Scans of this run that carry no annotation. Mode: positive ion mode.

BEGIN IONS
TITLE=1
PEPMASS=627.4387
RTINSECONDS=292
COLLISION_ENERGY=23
184.073 100
627.438 53
228.968 2
END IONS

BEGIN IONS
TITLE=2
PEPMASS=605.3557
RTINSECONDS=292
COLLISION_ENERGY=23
537.368 100
267.113 25
104.107 23
478.295 19
228.966 9
449.736 9
327.933 9
502.246 9
168.964 8
489.682 8
559.765 7
287.299 7
71.988 7
447.305 7
97.134 7
END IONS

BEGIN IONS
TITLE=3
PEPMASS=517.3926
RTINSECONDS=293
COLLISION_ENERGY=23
104.107 100
184.073 62
500.383 61
105.110 40
185.077 38
186.078 37
377.304 20
187.081 12
459.250 8
517.390 7
108.990 7
485.683 6
228.965 6
140.959 6
458.228 6
296.167 6
157.015 6
318.655 5
76.092 5
END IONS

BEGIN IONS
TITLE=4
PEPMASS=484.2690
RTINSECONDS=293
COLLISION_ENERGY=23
484.275 100
467.358 13
89.060 12
228.972 11
133.086 9
58.918 9
443.464 9
427.736 9
353.333 8
121.131 8
75.104 7
END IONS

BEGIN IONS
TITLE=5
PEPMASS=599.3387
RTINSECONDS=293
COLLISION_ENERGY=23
599.339 100
104.107 89
184.073 36
553.332 23
493.284 9
228.965 7
202.089 6
198.874 4
450.949 4
137.173 3
245.805 3
112.976 3
269.323 3
270.697 3
END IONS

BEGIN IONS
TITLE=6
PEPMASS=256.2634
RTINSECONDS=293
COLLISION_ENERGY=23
256.263 100
END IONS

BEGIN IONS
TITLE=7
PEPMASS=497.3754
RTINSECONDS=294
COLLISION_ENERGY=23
497.376 100
438.303 2
86.096 1
184.073 1
104.107 1
479.337 1
END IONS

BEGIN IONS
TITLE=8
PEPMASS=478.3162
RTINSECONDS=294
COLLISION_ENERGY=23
146.982 100
332.321 29
64.065 25
166.113 22
399.453 22
205.850 22
311.316 21
315.830 21
348.095 20
END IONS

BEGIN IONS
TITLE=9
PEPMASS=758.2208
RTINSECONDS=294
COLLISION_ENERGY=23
299.062 100
429.089 59
503.107 58
355.070 50
415.037 42
359.028 41
281.051 40
239.095 24
221.085 21
341.017 12
149.045 10
228.969 9
184.074 9
225.043 9
80.948 8
202.090 8
758.223 8
295.105 6
169.875 6
627.296 6
231.133 5
531.620 5
END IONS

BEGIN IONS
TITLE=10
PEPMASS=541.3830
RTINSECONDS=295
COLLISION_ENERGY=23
541.383 100
184.073 16
289.137 12
271.126 6
86.097 2
251.963 2
241.024 2
END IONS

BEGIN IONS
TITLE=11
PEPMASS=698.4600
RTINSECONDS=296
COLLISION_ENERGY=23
184.073 100
664.453 44
639.363 32
515.370 21
369.122 12
221.084 10
537.346 9
341.122 8
203.083 8
649.433 7
250.998 7
596.535 7
450.996 6
201.857 6
170.827 6
END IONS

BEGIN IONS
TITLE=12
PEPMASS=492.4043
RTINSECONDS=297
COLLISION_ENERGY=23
228.964 100
56.987 82
145.849 79
396.197 72
248.124 71
END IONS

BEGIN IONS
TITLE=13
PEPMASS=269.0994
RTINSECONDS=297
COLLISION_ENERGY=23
269.099 100
203.085 1
END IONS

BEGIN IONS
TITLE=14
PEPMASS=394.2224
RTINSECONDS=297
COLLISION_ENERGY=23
295.978 100
265.789 99
218.031 95
55.893 94
151.029 91
191.957 84
52.920 81
END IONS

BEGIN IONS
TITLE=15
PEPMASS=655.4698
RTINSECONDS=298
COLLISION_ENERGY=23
184.073 100
655.470 42
623.410 5
81.100 3
282.215 3
265.822 3
243.178 3
174.213 3
303.773 2
99.997 2
END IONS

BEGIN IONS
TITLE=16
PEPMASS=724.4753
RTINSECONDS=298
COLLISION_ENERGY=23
184.073 100
690.469 44
563.357 10
576.182 9
647.451 7
576.366 7
238.250 6
160.038 6
293.784 6
91.021 6
405.072 5
472.247 5
END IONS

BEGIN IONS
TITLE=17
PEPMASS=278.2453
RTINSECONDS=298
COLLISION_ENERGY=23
278.245 100
85.096 6
152.016 5
236.291 5
END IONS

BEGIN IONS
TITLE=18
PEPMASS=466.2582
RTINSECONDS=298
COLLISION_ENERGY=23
202.090 100
228.966 84
127.026 57
459.225 53
453.444 52
60.893 49
83.061 49
361.180 49
210.759 46
310.170 46
81.078 42
END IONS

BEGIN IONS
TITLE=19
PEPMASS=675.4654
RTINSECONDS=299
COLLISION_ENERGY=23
184.073 100
563.358 3
581.149 3
228.963 3
622.538 3
457.688 3
332.933 3
386.193 3
349.736 3
324.187 2
END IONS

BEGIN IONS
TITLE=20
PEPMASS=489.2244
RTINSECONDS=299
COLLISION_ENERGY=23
489.225 100
267.122 18
471.237 5
415.175 5
323.187 4
88.978 2
410.019 2
312.070 2
287.039 2
161.989 2
60.058 2
147.900 2
END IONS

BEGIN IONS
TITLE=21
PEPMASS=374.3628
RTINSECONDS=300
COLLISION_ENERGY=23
374.363 100
202.090 1
326.342 1
122.081 1
END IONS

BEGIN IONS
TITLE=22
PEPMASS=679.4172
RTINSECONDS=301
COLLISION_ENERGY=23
679.416 100
184.073 7
185.076 2
202.066 1
228.966 1
315.306 1
597.310 1
126.156 1
499.562 1
236.841 1
644.122 1
END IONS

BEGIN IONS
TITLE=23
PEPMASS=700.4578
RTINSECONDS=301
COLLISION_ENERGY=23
459.182 100
441.171 17
700.455 16
184.073 12
293.119 11
458.185 4
219.174 3
515.244 2
END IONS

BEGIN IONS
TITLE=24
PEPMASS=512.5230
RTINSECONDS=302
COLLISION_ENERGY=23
184.074 100
104.107 75
494.350 48
377.683 46
105.110 44
241.742 42
151.145 39
194.781 39
247.245 38
116.029 36
433.297 36
246.904 35
55.908 34
END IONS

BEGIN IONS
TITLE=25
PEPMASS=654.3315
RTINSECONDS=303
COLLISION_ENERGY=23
184.073 100
622.407 12
564.967 6
242.021 6
300.136 6
385.901 6
END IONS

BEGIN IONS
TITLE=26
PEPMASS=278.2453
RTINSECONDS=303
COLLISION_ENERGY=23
149.024 100
228.965 70
70.103 47
86.025 47
56.030 46
54.972 45
88.085 43
END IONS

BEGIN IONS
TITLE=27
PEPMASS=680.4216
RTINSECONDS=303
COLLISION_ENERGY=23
184.073 100
185.077 3
228.973 2
536.032 2
460.162 2
310.855 2
END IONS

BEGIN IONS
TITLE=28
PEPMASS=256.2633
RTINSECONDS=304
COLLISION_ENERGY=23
256.263 100
END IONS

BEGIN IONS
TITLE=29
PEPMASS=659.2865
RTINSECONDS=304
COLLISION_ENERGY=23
659.286 100
184.074 2
133.086 1
520.310 1
100.876 1
106.950 1
343.787 1
END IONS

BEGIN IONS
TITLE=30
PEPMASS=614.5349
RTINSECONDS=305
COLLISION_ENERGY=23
133.086 100
415.253 68
228.967 60
202.090 59
184.073 50
81.918 37
243.724 35
358.069 34
END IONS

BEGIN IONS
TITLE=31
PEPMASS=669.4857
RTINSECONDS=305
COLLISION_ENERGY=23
184.073 100
669.485 53
END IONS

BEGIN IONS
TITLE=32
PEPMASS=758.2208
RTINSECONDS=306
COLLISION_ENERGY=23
299.062 100
430.089 70
300.062 59
504.108 58
281.051 46
355.070 45
429.089 41
359.029 38
415.037 37
503.108 32
239.095 31
356.071 29
360.030 28
416.038 28
102.128 21
221.085 21
184.074 18
283.264 15
282.054 15
225.043 10
117.979 10
186.214 10
END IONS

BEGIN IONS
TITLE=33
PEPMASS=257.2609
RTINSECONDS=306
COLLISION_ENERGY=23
257.267 100
256.264 1
END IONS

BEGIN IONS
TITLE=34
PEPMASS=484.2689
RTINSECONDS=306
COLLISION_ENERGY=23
484.274 100
412.957 10
72.969 9
78.897 9
73.062 8
107.858 8
107.109 8
END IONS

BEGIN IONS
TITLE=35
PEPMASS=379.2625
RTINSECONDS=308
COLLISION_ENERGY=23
379.262 100
202.066 2
181.025 1
66.013 1
234.153 1
349.288 1
343.411 1
END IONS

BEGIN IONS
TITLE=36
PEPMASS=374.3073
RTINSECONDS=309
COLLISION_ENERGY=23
326.342 100
122.081 86
331.996 80
69.041 80
266.023 79
80.029 79
170.091 76
END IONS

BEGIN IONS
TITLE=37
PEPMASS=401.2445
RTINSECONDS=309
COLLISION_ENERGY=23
401.245 100
145.047 1
85.988 1
58.887 1
80.092 1
349.101 1
END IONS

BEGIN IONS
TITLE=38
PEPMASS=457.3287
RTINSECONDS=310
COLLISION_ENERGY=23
457.328 100
319.347 1
155.810 1
END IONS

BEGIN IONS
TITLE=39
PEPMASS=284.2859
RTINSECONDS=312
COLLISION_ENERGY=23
284.294 100
END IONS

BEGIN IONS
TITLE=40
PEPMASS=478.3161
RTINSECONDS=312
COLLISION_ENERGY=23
228.965 100
103.944 96
END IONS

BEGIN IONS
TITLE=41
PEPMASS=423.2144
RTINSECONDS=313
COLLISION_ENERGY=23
423.215 100
52.010 2
59.039 2
66.092 2
END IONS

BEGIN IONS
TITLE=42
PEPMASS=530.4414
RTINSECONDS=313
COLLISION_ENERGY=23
184.073 100
104.107 99
487.279 63
185.077 50
512.395 41
369.299 32
59.906 22
228.173 21
62.017 20
190.048 19
164.008 18
447.118 18
223.009 16
END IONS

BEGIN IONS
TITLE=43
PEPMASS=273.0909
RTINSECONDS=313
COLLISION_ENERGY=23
273.091 100
146.919 2
END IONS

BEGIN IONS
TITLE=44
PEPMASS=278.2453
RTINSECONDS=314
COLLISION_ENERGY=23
278.245 100
202.090 12
228.964 9
90.127 8
137.176 6
89.919 6
134.168 6
167.968 6
END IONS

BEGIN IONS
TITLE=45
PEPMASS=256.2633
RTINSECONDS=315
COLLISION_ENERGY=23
256.263 100
END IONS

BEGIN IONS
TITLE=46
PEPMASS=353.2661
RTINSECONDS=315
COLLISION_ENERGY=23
353.266 100
END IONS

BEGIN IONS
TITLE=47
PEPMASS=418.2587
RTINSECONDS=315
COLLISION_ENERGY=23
400.333 100
266.104 87
233.164 85
145.833 84
63.941 79
79.922 78
240.883 77
END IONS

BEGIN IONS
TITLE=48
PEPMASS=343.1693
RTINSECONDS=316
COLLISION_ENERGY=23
57.921 100
END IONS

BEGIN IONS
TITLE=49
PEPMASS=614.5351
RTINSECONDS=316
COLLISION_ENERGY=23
202.090 100
184.073 79
89.060 73
304.210 56
133.086 56
124.878 55
397.182 51
513.291 48
217.032 44
69.083 42
END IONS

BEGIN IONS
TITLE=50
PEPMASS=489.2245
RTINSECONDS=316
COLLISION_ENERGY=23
489.225 100
88.978 3
280.968 2
113.028 2
258.304 2
441.773 2
405.414 2
161.088 2
END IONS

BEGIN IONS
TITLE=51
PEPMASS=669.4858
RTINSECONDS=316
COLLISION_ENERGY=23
184.073 100
669.485 55
228.970 2
END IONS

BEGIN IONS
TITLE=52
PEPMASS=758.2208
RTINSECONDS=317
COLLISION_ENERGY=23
299.062 100
429.089 83
503.108 71
281.051 63
355.069 56
415.037 52
359.028 27
239.095 23
221.085 22
341.019 20
149.045 19
184.074 17
295.104 11
758.222 10
225.043 9
202.090 9
698.465 6
167.056 6
499.933 6
414.833 5
228.960 5
106.944 5
END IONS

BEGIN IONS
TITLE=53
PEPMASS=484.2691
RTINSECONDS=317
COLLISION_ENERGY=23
484.275 100
228.970 14
235.811 9
303.808 8
END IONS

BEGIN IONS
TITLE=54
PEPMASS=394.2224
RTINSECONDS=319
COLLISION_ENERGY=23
87.969 100
223.808 94
386.993 93
340.352 88
END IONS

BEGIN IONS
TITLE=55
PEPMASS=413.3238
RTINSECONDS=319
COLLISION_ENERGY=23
202.090 100
302.145 77
413.327 60
164.023 55
119.086 55
100.854 48
END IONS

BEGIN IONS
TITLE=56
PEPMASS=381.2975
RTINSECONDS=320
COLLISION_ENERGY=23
381.298 100
93.077 2
317.785 2
305.851 2
68.043 2
146.088 2
END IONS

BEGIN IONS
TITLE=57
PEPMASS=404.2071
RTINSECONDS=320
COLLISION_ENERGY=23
69.908 100
210.971 98
217.029 97
330.351 94
105.035 90
77.074 82
END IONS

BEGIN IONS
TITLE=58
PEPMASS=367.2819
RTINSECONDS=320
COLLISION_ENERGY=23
367.282 100
228.969 4
273.159 2
133.822 2
228.956 2
END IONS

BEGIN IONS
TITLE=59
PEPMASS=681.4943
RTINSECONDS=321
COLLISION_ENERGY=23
184.073 100
681.486 73
221.139 24
177.112 20
202.089 12
624.217 7
193.083 6
END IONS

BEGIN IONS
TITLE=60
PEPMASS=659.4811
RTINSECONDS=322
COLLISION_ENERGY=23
177.112 100
166.182 25
206.980 25
END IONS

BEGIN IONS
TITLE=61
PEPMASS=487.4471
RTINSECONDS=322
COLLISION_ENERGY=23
445.269 100
469.182 36
213.874 32
327.377 31
472.560 27
END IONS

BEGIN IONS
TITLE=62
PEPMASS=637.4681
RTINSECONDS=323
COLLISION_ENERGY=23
184.073 100
177.112 91
133.086 89
221.139 71
265.165 24
341.343 22
185.077 22
238.074 19
365.399 18
327.796 18
394.678 17
206.799 17
349.386 16
343.104 16
406.267 16
458.943 15
END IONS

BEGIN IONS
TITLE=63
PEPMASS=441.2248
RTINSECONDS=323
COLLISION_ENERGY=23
441.224 100
290.197 1
END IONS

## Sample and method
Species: Homo sapiens
MS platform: Thermo Orbitrap Exploris 240
Sample: treatment: HCMV infection (TB40/E-GFP); material: cultured fibroblast cells; time: 72 hours post infection; strain: HFF-hTERT fibroblasts; sample source: Primary human fibroblast cells (HFF)
Data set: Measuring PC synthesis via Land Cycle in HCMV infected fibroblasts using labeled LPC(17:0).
